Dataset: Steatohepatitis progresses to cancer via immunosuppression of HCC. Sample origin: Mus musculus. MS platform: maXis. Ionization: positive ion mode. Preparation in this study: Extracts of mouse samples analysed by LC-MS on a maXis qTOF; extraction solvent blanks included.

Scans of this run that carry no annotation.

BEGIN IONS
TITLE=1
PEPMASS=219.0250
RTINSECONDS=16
82.945 46
84.960 58
90.975 64
104.101 70
147.012 60
147.076 44
147.114 44
149.991 477
150.016 105
177.058 107
200.923 32
219.024 999
END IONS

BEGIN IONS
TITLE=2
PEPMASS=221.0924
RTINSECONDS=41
84.077 79
98.975 64
104.052 90
111.066 75
127.047 83
130.064 589
131.067 115
132.020 75
132.043 177
139.112 66
145.051 75
150.055 256
151.056 70
157.074 386
158.058 495
173.073 77
173.089 83
175.085 517
175.112 75
176.084 177
183.084 70
186.053 111
191.032 70
200.177 68
203.078 444
204.065 124
205.048 70
221.094 999
END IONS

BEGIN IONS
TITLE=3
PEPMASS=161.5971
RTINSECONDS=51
98.978 48
100.077 69
112.088 42
116.070 111
117.979 41
120.079 999
121.085 76
125.096 46
130.094 52
132.079 109
139.058 45
139.089 58
142.964 42
144.067 52
153.084 217
END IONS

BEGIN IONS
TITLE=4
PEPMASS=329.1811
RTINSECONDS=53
83.088 125
84.082 162
100.077 202
112.118 133
123.115 146
129.098 133
133.044 129
136.062 271
137.050 178
147.076 320
187.107 498
196.105 162
204.894 138
214.120 368
215.191 133
216.009 133
230.051 166
230.112 271
246.229 146
256.991 210
258.040 150
265.105 138
265.248 259
266.262 146
268.103 162
285.042 162
312.296 251
329.186 999
END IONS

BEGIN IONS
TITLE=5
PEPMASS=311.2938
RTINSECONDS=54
81.070 391
83.085 469
84.083 365
86.097 469
97.101 539
101.062 461
102.057 556
118.085 495
121.102 721
133.027 486
133.098 486
135.112 417
137.046 434
158.100 356
181.016 382
182.080 382
185.092 461
209.189 339
217.076 608
217.118 365
247.241 695
248.241 426
265.251 939
266.253 348
292.133 452
302.156 478
307.218 339
309.693 999
END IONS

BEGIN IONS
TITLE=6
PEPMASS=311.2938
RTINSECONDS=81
81.071 183
86.098 302
95.085 449
97.101 234
105.071 261
107.083 252
109.101 238
110.072 266
117.057 257
120.064 302
125.130 238
135.117 220
136.073 348
137.047 344
148.104 192
149.129 289
154.051 234
165.167 280
171.138 197
193.094 179
195.111 229
246.224 417
247.240 376
248.241 247
265.246 422
285.114 188
285.271 266
311.292 999
END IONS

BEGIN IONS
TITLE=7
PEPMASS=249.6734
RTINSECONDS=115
86.097 982
87.100 83
140.080 44
158.092 43
175.118 410
199.180 999
200.183 109
227.175 339
228.177 47
END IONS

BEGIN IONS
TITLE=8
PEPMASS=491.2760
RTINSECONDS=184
86.098 113
110.070 73
120.080 78
129.099 34
130.051 62
136.076 98
145.060 788
146.064 49
147.118 33
159.090 38
177.100 32
201.122 53
205.097 34
213.123 50
229.117 38
229.155 41
235.116 38
237.122 127
263.137 189
264.138 37
265.118 65
281.113 33
375.205 46
488.895 98
489.224 134
489.275 45
489.560 52
491.277 999
END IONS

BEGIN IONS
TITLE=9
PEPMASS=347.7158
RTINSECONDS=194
82.066 102
86.097 999
102.090 144
110.069 236
132.101 626
145.067 99
157.099 127
169.103 99
178.130 350
203.138 157
204.138 149
213.002 104
223.154 485
226.146 107
229.158 132
233.136 107
249.118 99
251.149 462
282.172 276
310.229 154
311.143 129
329.157 144
329.202 159
330.208 137
332.140 122
345.209 107
345.706 147
346.187 209
END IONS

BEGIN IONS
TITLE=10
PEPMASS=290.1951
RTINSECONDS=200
95.089 94
104.856 66
105.069 70
119.086 75
123.118 68
125.098 100
130.060 107
157.101 147
163.113 68
176.134 96
182.155 169
183.156 111
184.130 164
185.132 132
208.132 135
209.132 85
219.145 70
227.183 73
228.194 96
241.179 68
247.135 75
252.190 81
272.186 68
274.146 107
275.148 186
275.910 75
288.196 115
290.195 999
END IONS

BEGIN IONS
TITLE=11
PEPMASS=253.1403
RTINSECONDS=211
95.090 93
109.065 141
113.054 96
123.027 84
125.064 144
126.023 144
126.053 96
138.040 84
141.026 81
151.052 105
157.126 90
160.081 81
163.067 102
175.109 87
179.110 90
185.091 93
188.148 78
189.092 102
190.102 120
192.091 96
198.931 99
201.040 81
207.137 84
227.131 165
234.781 90
243.106 87
246.123 102
253.138 999
END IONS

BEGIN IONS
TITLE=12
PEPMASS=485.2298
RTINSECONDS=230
86.095 74
110.071 64
120.082 86
140.053 87
156.075 80
167.102 55
175.053 69
187.110 55
196.134 52
203.049 999
204.049 115
205.044 56
223.147 66
229.149 59
238.122 52
239.119 60
243.078 606
244.084 127
261.088 295
262.088 55
267.207 59
303.087 58
385.232 88
403.248 211
465.283 60
469.235 78
483.259 169
485.228 744
END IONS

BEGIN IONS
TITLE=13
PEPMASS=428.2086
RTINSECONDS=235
100.021 51
146.027 999
147.030 67
148.024 42
204.066 47
428.208 400
END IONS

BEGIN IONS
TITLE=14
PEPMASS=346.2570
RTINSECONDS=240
117.037 361
119.087 78
121.105 60
147.107 76
172.077 54
172.132 49
179.104 71
186.094 107
203.129 76
211.123 50
214.089 231
215.090 61
216.090 64
239.178 59
253.207 55
275.201 97
277.212 49
284.186 50
291.193 73
293.212 89
295.228 49
311.230 129
313.181 50
328.212 52
329.206 53
331.194 76
344.234 82
346.258 999
END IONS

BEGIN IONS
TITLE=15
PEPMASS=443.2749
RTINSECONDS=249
86.094 98
109.065 84
116.070 127
120.080 115
133.101 102
153.088 84
167.104 110
219.147 231
220.138 96
254.152 104
255.170 171
273.178 197
299.234 88
346.232 90
346.259 171
347.259 132
355.213 92
405.259 121
407.188 98
409.280 102
423.276 261
424.225 88
425.262 85
428.210 85
441.211 169
441.252 245
441.289 132
443.272 999
END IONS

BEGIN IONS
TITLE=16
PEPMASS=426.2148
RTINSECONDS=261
133.099 47
145.101 45
149.093 47
155.107 60
160.132 82
173.115 60
196.137 97
197.129 73
211.148 64
213.159 68
225.162 45
271.209 58
277.212 47
291.194 45
293.209 52
295.227 58
296.231 51
311.222 59
328.241 68
346.256 999
347.259 110
353.245 78
371.257 54
373.238 67
389.267 106
410.264 59
423.290 50
424.280 99
END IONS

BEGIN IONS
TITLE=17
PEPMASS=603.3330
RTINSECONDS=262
130.105 32
144.082 144
157.096 51
161.109 122
183.148 185
184.154 31
205.101 95
211.145 112
212.152 34
229.153 42
233.097 109
274.189 116
275.202 27
315.132 36
317.149 90
330.146 149
361.171 25
371.246 268
372.245 45
443.230 67
444.224 34
502.294 25
585.345 40
600.314 58
600.356 26
601.317 56
601.344 56
603.334 999
END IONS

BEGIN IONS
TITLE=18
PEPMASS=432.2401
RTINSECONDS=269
100.021 86
118.087 194
123.081 82
146.027 204
147.115 112
240.098 65
246.112 80
291.212 93
293.213 80
295.211 62
299.194 93
304.123 62
306.114 60
313.214 87
317.207 87
332.142 67
335.218 177
336.228 78
353.231 62
355.245 60
389.265 58
396.232 61
412.217 87
414.227 221
415.225 60
430.226 237
430.316 113
432.241 999
END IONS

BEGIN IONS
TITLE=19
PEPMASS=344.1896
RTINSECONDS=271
84.081 299
116.076 165
123.076 285
129.110 214
133.099 219
137.098 165
147.078 205
153.089 205
177.130 223
195.142 192
197.131 268
213.158 192
233.152 201
239.185 192
257.186 214
261.178 196
263.169 174
271.143 201
275.202 187
281.203 178
307.187 299
311.230 308
313.188 232
325.177 446
327.204 299
342.140 241
342.244 317
344.189 999
END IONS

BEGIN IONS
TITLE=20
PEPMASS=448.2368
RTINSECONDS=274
133.098 369
147.083 220
149.094 239
149.131 239
156.078 266
160.089 230
161.132 279
165.096 225
179.104 351
193.122 999
229.157 297
258.189 257
291.194 684
292.199 356
309.203 770
357.200 239
367.207 257
395.281 266
395.304 261
396.303 252
413.307 621
429.292 248
430.230 441
431.144 333
445.266 306
446.228 225
446.250 274
446.323 324
END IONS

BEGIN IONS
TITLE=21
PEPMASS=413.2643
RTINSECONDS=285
81.071 43
84.080 38
85.067 45
117.065 37
123.113 52
139.114 43
142.074 38
157.102 51
163.114 38
179.083 37
181.056 38
211.132 48
222.149 42
251.169 61
257.181 41
279.231 47
293.207 42
297.193 39
298.172 40
298.207 47
315.197 40
362.250 43
394.256 41
395.197 60
395.274 52
411.217 42
411.280 50
413.266 999
END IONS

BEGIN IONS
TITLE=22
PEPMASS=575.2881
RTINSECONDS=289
116.069 51
120.079 113
191.108 63
203.120 59
213.121 999
213.163 48
214.127 86
245.123 70
252.099 58
360.187 310
361.199 98
363.174 71
373.273 48
412.230 60
417.226 59
527.199 51
528.209 43
545.201 80
549.231 49
END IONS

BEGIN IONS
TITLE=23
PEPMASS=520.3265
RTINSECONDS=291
110.069 96
116.069 70
120.079 90
145.099 134
189.126 76
199.141 73
201.124 70
203.146 80
207.123 106
220.074 80
286.175 73
330.206 267
331.211 74
348.217 999
349.224 318
360.217 71
373.272 111
383.212 80
395.250 77
400.221 85
486.340 73
499.296 93
502.330 99
517.273 156
517.340 76
518.322 174
518.786 111
520.330 556
END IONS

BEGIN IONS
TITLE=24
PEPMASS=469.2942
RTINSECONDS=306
99.083 288
150.058 658
173.130 333
189.163 300
275.197 317
355.263 674
356.264 407
373.270 473
410.256 456
419.258 452
428.269 288
429.230 522
431.287 674
437.276 600
437.783 284
446.275 399
446.781 329
447.240 999
448.247 432
457.784 617
458.298 542
465.249 522
466.256 604
466.292 275
466.331 370
467.209 752
467.267 798
467.352 489
END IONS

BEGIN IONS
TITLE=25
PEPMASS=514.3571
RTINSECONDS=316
85.064 84
99.083 54
103.073 115
117.089 120
131.069 999
132.072 53
153.090 63
175.134 67
189.111 150
221.151 75
233.175 72
239.170 64
247.147 92
305.193 99
309.228 58
335.222 75
355.263 105
441.336 62
447.291 176
479.298 61
495.272 89
497.332 757
498.286 71
498.336 120
512.269 62
512.312 98
512.357 82
514.357 859
END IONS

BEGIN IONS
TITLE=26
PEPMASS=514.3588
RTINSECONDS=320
81.071 109
103.074 121
126.025 93
131.070 745
151.110 125
173.132 102
189.108 142
191.142 87
208.062 97
219.139 97
247.151 99
257.189 102
293.204 89
308.678 97
355.265 103
464.284 999
465.282 148
466.306 90
477.283 121
477.324 89
482.294 230
497.331 441
500.305 527
501.308 109
511.274 131
511.354 148
512.249 103
512.354 97
END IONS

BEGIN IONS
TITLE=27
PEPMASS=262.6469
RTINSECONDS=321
93.069 118
95.087 101
121.032 130
124.094 139
159.048 105
172.126 151
179.141 109
181.134 143
183.085 105
186.087 118
197.108 105
205.098 113
206.115 109
211.033 134
215.182 105
223.078 118
224.092 130
224.125 705
227.142 109
229.041 122
231.105 109
233.129 999
242.136 197
253.128 147
258.050 122
259.090 134
261.078 118
261.132 390
END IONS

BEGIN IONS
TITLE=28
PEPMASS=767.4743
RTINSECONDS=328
137.133 71
159.115 54
261.223 41
279.230 999
280.234 261
335.243 54
337.257 43
353.244 100
355.264 189
371.258 183
373.270 256
387.249 59
389.267 101
405.162 64
405.257 124
406.272 57
409.295 114
END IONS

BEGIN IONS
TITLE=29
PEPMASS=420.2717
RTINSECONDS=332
81.073 833
83.085 462
93.069 694
95.084 712
97.063 638
107.048 490
121.100 648
133.101 666
135.114 462
163.113 657
173.087 740
175.145 574
191.106 574
197.134 481
221.144 583
229.161 500
237.152 546
255.157 629
277.217 527
285.230 490
339.233 592
341.246 999
377.224 481
385.229 638
403.245 888
405.265 546
418.264 795
418.341 574
END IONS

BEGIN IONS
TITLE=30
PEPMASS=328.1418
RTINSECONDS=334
101.058 83
151.112 106
165.127 80
195.137 106
209.104 95
223.241 83
225.115 86
230.094 92
233.071 80
237.190 175
247.104 100
254.132 95
259.221 141
272.830 95
276.090 83
277.220 121
278.127 95
280.957 112
293.208 112
295.224 106
298.132 390
298.675 126
299.132 86
305.822 100
310.177 92
324.207 126
326.214 135
328.143 999
END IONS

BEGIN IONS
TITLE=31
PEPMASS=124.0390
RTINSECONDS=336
113.960 64
124.039 999
END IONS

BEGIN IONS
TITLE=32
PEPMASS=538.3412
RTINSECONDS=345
144.097 213
151.113 359
153.049 236
159.116 241
171.104 227
184.074 223
189.107 281
203.142 263
209.084 291
241.192 250
257.188 223
263.170 268
269.182 245
277.215 559
293.214 459
295.158 286
295.224 949
305.204 227
335.191 236
387.210 286
485.295 509
507.501 250
519.341 309
520.320 404
535.226 254
535.322 999
536.335 395
536.362 590
END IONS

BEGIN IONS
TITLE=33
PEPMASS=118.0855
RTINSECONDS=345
83.086 51
118.085 999
END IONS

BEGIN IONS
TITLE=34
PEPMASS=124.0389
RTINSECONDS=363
78.034 22
124.038 999
END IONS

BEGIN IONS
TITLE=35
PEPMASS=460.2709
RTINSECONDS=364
126.114 301
139.111 308
141.052 353
146.030 383
149.097 541
156.073 338
193.119 353
201.126 353
221.152 330
245.121 293
265.185 436
299.146 398
303.231 345
358.236 323
379.247 428
391.295 315
397.250 405
414.308 631
423.263 466
425.284 421
425.333 338
428.127 361
442.246 405
444.238 361
445.310 503
458.252 451
458.307 383
460.275 999
END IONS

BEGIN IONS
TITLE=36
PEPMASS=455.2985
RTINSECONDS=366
95.087 63
109.104 59
183.114 58
193.104 51
217.142 66
227.180 58
231.159 57
247.174 53
251.201 83
278.179 66
293.168 60
309.197 58
331.223 55
403.258 52
417.267 56
417.296 66
421.261 116
423.275 88
425.491 55
435.275 79
435.310 74
437.286 136
452.358 91
453.188 88
453.236 171
453.289 113
453.329 120
455.302 999
END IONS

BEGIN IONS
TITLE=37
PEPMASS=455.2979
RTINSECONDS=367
93.071 46
95.090 48
195.136 58
199.150 72
223.136 46
243.132 42
255.207 53
266.119 44
271.126 46
275.199 43
277.221 47
321.242 72
338.816 44
339.255 49
360.209 52
361.250 48
401.277 47
404.238 42
417.270 69
435.307 77
438.261 49
439.266 60
440.228 44
452.344 108
453.165 69
453.267 43
453.301 101
455.295 999
END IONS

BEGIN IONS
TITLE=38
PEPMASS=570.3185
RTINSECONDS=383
95.086 74
149.137 58
162.113 999
211.132 54
261.144 64
267.188 54
273.182 51
279.231 188
285.185 54
288.133 58
296.208 53
297.193 66
367.198 60
376.307 61
467.250 61
499.312 65
517.315 61
549.366 112
551.305 90
551.389 61
567.317 98
567.367 73
567.401 85
568.232 58
568.295 103
568.351 61
568.377 79
570.317 309
END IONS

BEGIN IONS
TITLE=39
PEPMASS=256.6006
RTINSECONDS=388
79.056 163
82.074 129
107.085 171
132.011 129
135.080 999
138.031 184
141.139 146
147.082 141
154.961 150
169.050 146
170.077 317
175.117 133
183.084 159
189.240 159
207.012 150
211.138 146
211.165 159
221.198 141
225.016 197
227.016 129
227.079 223
233.126 394
234.137 214
237.158 167
244.078 137
245.090 146
251.041 167
254.097 339
END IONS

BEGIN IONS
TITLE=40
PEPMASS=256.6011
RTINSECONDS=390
83.088 87
97.102 100
98.992 93
99.084 132
119.086 84
122.105 90
123.119 106
137.052 77
144.958 87
165.126 135
170.076 81
203.098 245
206.113 90
211.035 151
211.138 135
215.113 187
223.079 135
223.115 97
224.126 512
229.955 103
233.036 177
233.129 999
233.801 84
237.148 90
244.989 116
245.136 177
246.144 113
254.076 81
END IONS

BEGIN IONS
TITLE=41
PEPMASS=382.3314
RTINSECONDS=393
81.070 86
99.079 106
109.102 77
123.084 82
133.099 80
159.116 134
161.131 142
171.129 71
213.163 157
215.176 67
228.033 67
238.160 80
249.135 92
260.037 62
269.106 82
286.305 65
300.185 60
303.229 73
311.228 67
318.219 65
327.242 62
328.239 60
331.161 88
337.243 62
340.156 77
347.263 134
363.257 142
382.333 999
END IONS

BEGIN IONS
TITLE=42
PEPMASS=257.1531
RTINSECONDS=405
81.070 136
95.084 115
107.087 205
144.059 144
149.130 85
162.071 116
167.035 93
171.088 146
175.087 84
184.094 237
186.086 79
186.112 82
187.095 84
206.105 82
207.123 195
213.115 105
216.128 324
225.092 120
225.132 999
227.099 79
234.138 973
236.814 121
237.075 80
237.141 319
243.140 193
246.147 678
247.095 85
257.152 134
END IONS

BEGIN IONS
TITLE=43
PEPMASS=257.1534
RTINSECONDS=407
81.072 144
107.087 99
109.101 80
121.104 84
147.115 60
172.120 62
173.090 60
175.147 79
177.085 62
184.093 152
191.104 110
197.100 122
207.123 118
211.064 75
212.117 85
215.859 64
216.127 309
217.075 80
225.133 751
226.136 159
233.133 66
234.137 999
235.145 101
237.140 408
243.140 143
246.148 605
255.158 113
257.152 99
END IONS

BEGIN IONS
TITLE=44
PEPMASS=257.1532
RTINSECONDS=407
93.069 99
107.086 120
119.082 97
121.100 83
136.048 113
144.063 71
149.134 63
150.063 54
153.022 100
157.070 66
169.089 75
171.088 73
175.147 55
178.093 55
179.084 100
190.096 109
207.120 76
216.126 188
225.132 954
228.140 53
233.085 55
233.132 297
234.136 892
235.144 74
237.141 271
243.142 295
246.148 999
255.153 56
END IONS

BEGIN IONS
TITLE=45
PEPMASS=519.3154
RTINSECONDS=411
104.107 84
131.083 60
159.116 45
171.115 43
174.022 45
184.004 48
184.073 262
193.118 47
202.014 82
220.027 40
252.270 234
264.268 883
265.270 256
266.277 43
282.278 162
353.202 62
381.235 41
382.237 45
471.293 165
483.288 96
499.382 44
501.296 999
502.294 113
503.301 73
516.326 91
517.318 144
517.356 154
END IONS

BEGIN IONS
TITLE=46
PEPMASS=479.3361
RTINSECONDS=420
81.073 355
93.070 349
95.087 478
99.084 509
115.039 386
157.099 453
159.113 349
175.146 319
184.071 870
187.147 355
201.159 331
209.132 404
243.177 355
247.168 349
265.186 343
279.225 858
299.258 950
309.274 429
331.267 374
441.306 319
443.300 349
445.333 343
461.324 999
462.317 343
463.342 374
476.307 404
477.308 735
477.364 545
END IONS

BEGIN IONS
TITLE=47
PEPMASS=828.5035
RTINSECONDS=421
86.092 51
158.089 68
184.069 73
221.155 61
268.263 116
282.273 53
293.213 58
295.223 55
299.223 55
299.259 261
300.258 82
307.263 181
308.264 58
311.221 61
311.906 55
316.204 64
365.309 55
411.204 66
422.260 141
426.300 82
440.273 999
441.281 374
490.312 54
807.409 69
824.494 54
824.905 53
825.446 90
825.497 62
END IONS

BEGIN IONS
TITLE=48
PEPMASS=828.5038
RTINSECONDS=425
299.255 368
300.263 88
379.220 64
422.268 56
440.276 999
441.279 189
442.281 47
END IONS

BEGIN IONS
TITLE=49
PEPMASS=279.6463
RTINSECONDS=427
86.095 147
104.106 276
109.103 157
118.922 239
124.984 157
125.000 318
149.013 244
149.133 226
150.039 216
152.973 157
154.942 258
162.946 322
170.913 207
174.069 161
184.072 999
190.963 322
192.954 299
193.001 184
195.143 157
198.969 354
210.070 161
228.975 161
240.095 833
259.126 152
261.131 152
267.128 166
269.805 166
270.144 797
END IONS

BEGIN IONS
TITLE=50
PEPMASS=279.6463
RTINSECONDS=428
79.055 227
91.055 132
95.087 281
104.106 305
109.103 215
124.116 153
133.068 136
151.152 178
154.939 347
158.935 128
172.954 178
175.050 132
179.049 169
180.959 157
181.026 149
184.071 999
210.110 128
220.112 140
222.073 202
231.068 128
239.182 132
240.096 768
245.110 186
247.162 128
248.961 144
258.122 140
262.765 239
270.146 363
END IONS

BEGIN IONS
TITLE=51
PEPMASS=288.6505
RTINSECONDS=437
104.109 402
125.001 243
136.934 169
147.053 180
154.945 153
157.932 201
159.116 169
162.950 233
172.948 143
180.960 380
184.073 999
185.000 148
191.022 148
191.039 190
198.970 233
202.159 174
210.051 159
213.167 164
228.972 159
236.080 137
240.098 344
262.109 180
268.148 148
269.226 148
272.986 153
277.109 143
286.134 159
END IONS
